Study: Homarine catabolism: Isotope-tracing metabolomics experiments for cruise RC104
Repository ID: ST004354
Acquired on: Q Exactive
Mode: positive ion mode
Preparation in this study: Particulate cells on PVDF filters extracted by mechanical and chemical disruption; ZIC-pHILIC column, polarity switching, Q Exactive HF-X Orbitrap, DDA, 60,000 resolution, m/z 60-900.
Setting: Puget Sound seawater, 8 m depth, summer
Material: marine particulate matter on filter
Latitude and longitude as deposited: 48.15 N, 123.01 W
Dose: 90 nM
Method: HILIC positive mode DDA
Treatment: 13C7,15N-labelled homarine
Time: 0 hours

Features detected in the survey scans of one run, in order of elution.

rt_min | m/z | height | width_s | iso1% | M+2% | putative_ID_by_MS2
2.41 | 252.1440 | 4.0e5 | 5 | - | - | C10H22NO6+
2.41 | 371.2650 | 3.9e5 | 7 | 21 | - |
2.41 | 203.1390 | 2.8e5 | 7 | 8 | - |
2.41 | 173.0808 | 2.5e5 | 5 | - | - |
2.41 | 231.1702 | 2.3e5 | 5 | 10 | - |
2.41 | 235.1175 | 2.2e5 | 5 | - | - |
2.41 | 249.1331 | 2.2e5 | 5 | - | - | C11H21O6+
2.41 | 99.0445 | 1.4e5 | 5 | - | - |
2.41 | 257.0992 | 8.1e4 | 5 | - | - |
2.41 | 312.2014 | 5.9e4 | 4 | - | - |
2.41 | 314.1806 | 5.6e4 | 5 | - | - |
2.41 | 218.1022 | 5.3e4 | 4 | - | - |
2.41 | 155.0702 | 5.1e4 | 8 | - | - |
2.41 | 111.0443 | 5.1e4 | 7 | - | - |
2.41 | 246.1333 | 5.0e4 | 7 | - | - |
2.41 | 233.1495 | 4.7e4 | 5 | - | - |
2.41 | 110.0603 | 4.4e4 | 22 | - | - |
2.43 | 206.1387 | 7.4e4 | 7 | - | - | Dexpanthenol, C9H19NO4 [M+H]+
2.45 | 264.1076 | 4.9e4 | 41 | - | - | C10H18NO7+
2.50 | 257.1130 | 7.3e4 | 27 | 13 | - | C11H17N2O5+
2.68 | 128.9536 | 1.4e5 | 158 | - | - |
2.70 | 260.1127 | 1.7e5 | 34 | 12 | - | C11H18NO6+
2.75 | 96.0448 | 4.6e5 | 30 | 5 | - |
2.88 | 123.0554 | 1.1e5 | 30 | 6 | - |
3.00 | 97.0401 | 4.4e4 | 34 | - | - |
3.74 | 150.1124 | 1.8e5 | 31 | 7 | - |
3.74 | 121.0398 | 1.8e5 | 29 | 7 | - |
3.76 | 139.0501 | 1.5e5 | 28 | 9 | - |
3.76 | 136.0617 | 7.0e4 | 38 | 6 | - |
3.81 | 252.1089 | 1.9e5 | 37 | 11 | - | Deoxyadenosine, C10H13N5O3 [M+H]+
3.81 | 372.2490 | 4.8e4 | 34 | 20 | - | C18H34N3O5+
3.89 | 100.0761 | 2.5e5 | 49 | 5 | - |
3.94 | 145.0971 | 2.8e5 | 25 | 6 | - |
3.94 | 128.0707 | 1.7e5 | 29 | - | - | C6H10NO2+
3.94 | 111.0443 | 1.2e5 | 27 | 7 | - |
4.03 | 189.1233 | 4.4e4 | 50 | - | - |
4.06 | 150.1124 | 1.7e5 | 13 | - | - |
4.11 | 124.0394 | 1.2e6 | 29 | 6 | - |
4.52 | 209.1019 | 4.7e4 | 32 | 13 | - |
4.55 | 154.0531 | 6.4e4 | 27 | - | - |
4.55 | 144.1382 | 5.0e4 | 25 | 11 | - |
4.96 | 268.1038 | 6.3e5 | 39 | 11 | 1 |
5.06 | 124.0404 | 6.5e4 | 6 | - | - |
5.13 | 137.0588 | 1.9e5 | 26 | - | - |
5.18 | 136.0617 | 8.3e6 | 29 | 6 | - | C5H6N5+
5.18 | 107.9671 | 1.1e5 | 66 | - | - |
5.25 | 198.0794 | 4.5e4 | 25 | - | - |
5.28 | 182.0812 | 1.3e5 | 29 | 12 | - | C9H12NO3+
5.40 | 259.1651 | 8.8e4 | 60 | - | - | C12H23N2O4+
5.57 | 114.0664 | 6.3e4 | 26 | - | - |
5.81 | 144.0686 | 5.7e4 | 14 | - | - |
5.83 | 154.0531 | 4.6e5 | 24 | 4 | 5 |
5.86 | 199.1110 | 1.1e5 | 27 | 7 | 7 |
5.86 | 176.0351 | 4.4e4 | 27 | - | - |
6.04 | 145.0720 | 7.9e5 | 12 | - | - |
6.09 | 145.0783 | 4.6e5 | 26 | - | - |
6.12 | 196.1080 | 2.2e5 | 22 | 10 | - |
6.12 | 144.0750 | 1.1e5 | 28 | - | - |
6.12 | 138.4751 | 5.4e4 | 11 | - | - |
6.12 | 96.0448 | 4.9e4 | 23 | - | - |
6.14 | 138.0548 | 3.6e7 | 28 | 8 | - |
6.14 | 146.0753 | 3.1e6 | 28 | - | - |
6.14 | 94.0656 | 3.3e5 | 29 | 7 | - |
6.14 | 174.0219 | 2.1e5 | 25 | 8 | 6 |
6.14 | 137.6364 | 6.0e4 | 16 | 30 | - |
6.16 | 145.0721 | 8.3e5 | 17 | - | - |
6.16 | 139.0520 | 1.3e5 | 26 | 14 | - |
6.16 | 143.0654 | 6.0e4 | 26 | - | - |
6.18 | 144.0687 | 1.8e5 | 20 | - | - |
6.18 | 119.0605 | 7.8e4 | 28 | - | - |
6.34 | 90.0918 | 1.4e5 | 24 | 7 | - |
6.34 | 140.9592 | 5.0e4 | 36 | - | - |
6.37 | 61.0404 | 6.6e4 | 20 | - | - |
6.39 | 166.0862 | 5.0e5 | 33 | 10 | - | C9H12NO2+
6.39 | 158.1175 | 8.6e4 | 31 | - | - | C8H16NO2+
6.39 | 174.1364 | 6.4e4 | 11 | - | - |
6.44 | 120.0809 | 2.9e5 | 33 | 8 | - |
6.49 | 174.1364 | 7.8e4 | 21 | 10 | - |
6.54 | 136.0618 | 4.1e5 | 6 | - | - |
6.81 | 118.1228 | 1.5e5 | 20 | 7 | - |
6.85 | 124.0412 | 6.1e4 | 36 | - | - |
6.88 | 188.0917 | 8.9e4 | 23 | 10 | - |
6.90 | 155.0814 | 5.3e5 | 22 | 7 | - | C7H11N2O2+
7.00 | 137.0457 | 2.8e6 | 24 | 6 | - |
7.00 | 182.1036 | 3.3e5 | 22 | 8 | - |
7.00 | 159.0277 | 1.8e5 | 22 | 6 | - |
7.04 | 225.2072 | 4.7e4 | 209 | - | - | C12H25N4+
7.07 | 99.0557 | 3.0e5 | 20 | 4 | - |
7.07 | 128.9536 | 1.5e5 | 79 | - | - |
7.12 | 228.0977 | 5.8e4 | 22 | 11 | - |
7.17 | 112.0508 | 3.5e5 | 39 | 4 | - |
7.17 | 120.1021 | 4.4e4 | 18 | - | - |
7.21 | 144.1018 | 1.9e6 | 21 | 7 | - |
7.21 | 113.1076 | 3.7e5 | 25 | 7 | - |
7.21 | 138.0549 | 1.6e5 | 8 | - | - |
7.23 | 212.1393 | 3.2e5 | 22 | 11 | - |
7.23 | 168.1495 | 8.5e4 | 22 | 11 | - |
7.25 | 162.1124 | 7.1e4 | 15 | - | - |
7.30 | 132.1019 | 1.9e6 | 25 | 6 | - | C6H14NO2+
7.33 | 184.0638 | 1.3e5 | 18 | 9 | - | C5H14NO4S+
7.35 | 127.0727 | 1.7e6 | 21 | 3 | - |
7.37 | 76.0763 | 4.7e6 | 19 | 3 | - |
7.37 | 285.1442 | 3.4e6 | 26 | 14 | 1 | C13H21N2O5+
7.44 | 141.0508 | 1.7e5 | 66 | - | - |
7.44 | 86.0970 | 1.1e5 | 43 | - | - |
7.51 | 157.0971 | 1.1e6 | 19 | 7 | - |
7.51 | 162.1124 | 1.2e5 | 26 | 11 | - |
7.51 | 87.0922 | 1.0e5 | 222 | - | - |
7.51 | 105.0426 | 6.8e4 | 74 | - | - |
7.54 | 160.0968 | 2.4e5 | 19 | 8 | - |
7.60 | 106.0866 | 3.0e5 | 19 | 5 | - |
7.60 | 138.0549 | 2.0e5 | 5 | - | - |
7.62 | 152.0705 | 4.7e5 | 19 | 8 | - |
7.65 | 118.0654 | 3.5e5 | 8 | - | - |
7.69 | 189.1233 | 6.6e4 | 18 | - | - |
7.74 | 179.0047 | 1.4e5 | 16 | 9 | - | Arsenobetaine, C5H11AsO2 [M+H]+
7.74 | 118.4182 | 8.2e4 | 16 | - | - |
7.74 | 190.0895 | 5.3e4 | 15 | - | - |
7.74 | 118.0616 | 4.5e4 | 26 | - | - |
7.78 | 259.1473 | 1.4e5 | 58 | 16 | - |
7.78 | 64.0165 | 1.1e5 | 122 | - | - |
7.78 | 170.9697 | 5.0e4 | 19 | - | - |
7.81 | 118.0654 | 4.9e5 | 8 | - | - |
7.81 | 174.1124 | 1.5e5 | 26 | 10 | - | C8H16NO3+
7.84 | 118.1539 | 1.7e5 | 7 | - | - |
7.84 | 118.0194 | 1.1e5 | 10 | - | - |
7.84 | 118.0184 | 5.9e4 | 19 | - | - |
7.84 | 118.1014 | 4.9e4 | 22 | - | - |
7.88 | 118.0863 | 1.4e8 | 19 | 6 | - |
7.88 | 176.1393 | 5.5e5 | 15 | - | - | C7H18N3O2+
7.88 | 204.1230 | 3.9e5 | 20 | 10 | - | C9H18NO4+
7.88 | 117.7551 | 2.4e5 | 11 | - | - |
7.88 | 118.4187 | 2.2e5 | 7 | - | - |
7.88 | 235.1650 | 7.1e4 | 12 | - | - |
7.88 | 152.0563 | 6.1e4 | 12 | - | - |
7.88 | 111.0443 | 5.9e4 | 27 | - | - |
7.90 | 119.0834 | 4.9e5 | 19 | - | - |
7.90 | 94.5458 | 9.0e4 | 12 | - | - |
7.92 | 141.0657 | 1.2e6 | 18 | 6 | - |
7.92 | 117.9957 | 4.7e4 | 9 | - | - |
7.95 | 150.0583 | 1.9e5 | 19 | - | - | Methionine, C5H11NO2S [M+H]+
7.95 | 122.5473 | 5.3e4 | 69 | - | - |
7.97 | 242.1497 | 1.8e5 | 20 | 16 | - |
7.97 | 118.0996 | 6.0e4 | 30 | - | - |
7.99 | 124.0411 | 2.5e5 | 19 | - | - |
7.99 | 118.4191 | 1.3e5 | 4 | - | - |
7.99 | 183.0764 | 9.2e4 | 18 | - | - |
7.99 | 133.0317 | 4.4e4 | 22 | - | - |
8.01 | 62.0608 | 2.9e5 | 161 | - | - |
8.01 | 141.0310 | 6.3e4 | 28 | - | - |
8.01 | 61.0404 | 5.4e4 | 30 | - | - |
8.01 | 164.0566 | 5.2e4 | 18 | - | - |
8.03 | 190.1073 | 2.1e5 | 151 | - | - | C8H16NO4+
8.03 | 152.0566 | 1.2e5 | 16 | - | - |
8.06 | 268.1038 | 5.5e4 | 19 | - | - |
8.08 | 198.0760 | 1.6e6 | 18 | 10 | 1 |
8.08 | 231.1338 | 4.9e4 | 19 | - | - |
8.17 | 269.0879 | 5.6e4 | 16 | - | - |
8.17 | 120.9723 | 5.5e4 | 46 | - | - |
8.20 | 137.0458 | 2.0e5 | 19 | - | - |
8.20 | 122.0064 | 1.2e5 | 72 | - | - |
8.24 | 194.0845 | 1.6e5 | 197 | - | - |
8.26 | 160.0968 | 7.3e5 | 19 | 7 | - | C7H14NO3+
8.26 | 218.1386 | 1.4e5 | 19 | 12 | - | C10H20NO4+
8.35 | 205.0971 | 4.3e4 | 24 | - | - | C11H13N2O2+
8.40 | 138.0548 | 1.8e7 | 17 | 8 | - |
8.43 | 94.0656 | 9.5e4 | 25 | - | - |
8.43 | 197.0084 | 5.5e4 | 40 | 16 | - |
8.47 | 347.1446 | 2.1e6 | 21 | 15 | 2 | C14H23N2O8+
8.49 | 176.1281 | 9.0e4 | 20 | 10 | - |
8.52 | 174.1124 | 2.5e5 | 25 | 9 | 20 |
8.52 | 301.1391 | 1.6e5 | 20 | 14 | - | C13H21N2O6+
8.52 | 95.0244 | 4.5e4 | 280 | - | - |
8.57 | 139.0501 | 1.5e5 | 68 | 9 | - |
8.57 | 158.0811 | 1.4e5 | 22 | 9 | - | C7H12NO3+
8.57 | 112.0508 | 1.4e5 | 19 | 5 | - |
8.59 | 175.1077 | 6.0e5 | 22 | 8 | - | C7H15N2O3+
8.59 | 166.0461 | 2.9e5 | 41 | - | - |
8.59 | 244.0926 | 8.3e4 | 19 | - | - |
8.61 | 181.1214 | 4.3e4 | 18 | - | - |
8.64 | 178.1073 | 3.3e6 | 22 | 8 | 1 | C7H16NO4+
8.64 | 128.0707 | 1.1e5 | 28 | - | - | C6H10NO2+
8.64 | 186.9537 | 4.6e4 | 50 | - | - |
8.66 | 143.0814 | 1.9e7 | 18 | 7 | - |
8.66 | 97.0764 | 8.8e5 | 18 | 5 | - | C5H9N2+
8.68 | 144.0784 | 1.4e5 | 16 | 7 | - |
8.68 | 471.3540 | 5.6e4 | 26 | - | - |
8.68 | 100.0397 | 5.5e4 | 19 | - | - |
8.71 | 102.0917 | 5.5e4 | 26 | - | - |
8.73 | 176.0916 | 1.0e5 | 17 | 9 | - |
8.73 | 283.9063 | 5.0e4 | 43 | - | - |
8.74 | 227.9802 | 2.3e5 | 52 | - | - |
8.74 | 225.9823 | 2.2e5 | 50 | - | - |
8.74 | 221.0841 | 6.7e4 | 16 | - | - |
8.74 | 170.1174 | 5.1e4 | 22 | - | - |
8.77 | 162.1124 | 3.0e6 | 19 | 7 | 1 | C7H16NO3+
8.81 | 174.0386 | 4.4e4 | 19 | - | - |
8.85 | 148.0967 | 2.1e6 | 32 | 6 | 1 | C6H14NO3+
8.85 | 98.0717 | 4.8e4 | 8 | - | - |
8.88 | 152.0566 | 2.7e6 | 17 | 5 | - | C5H6N5O+
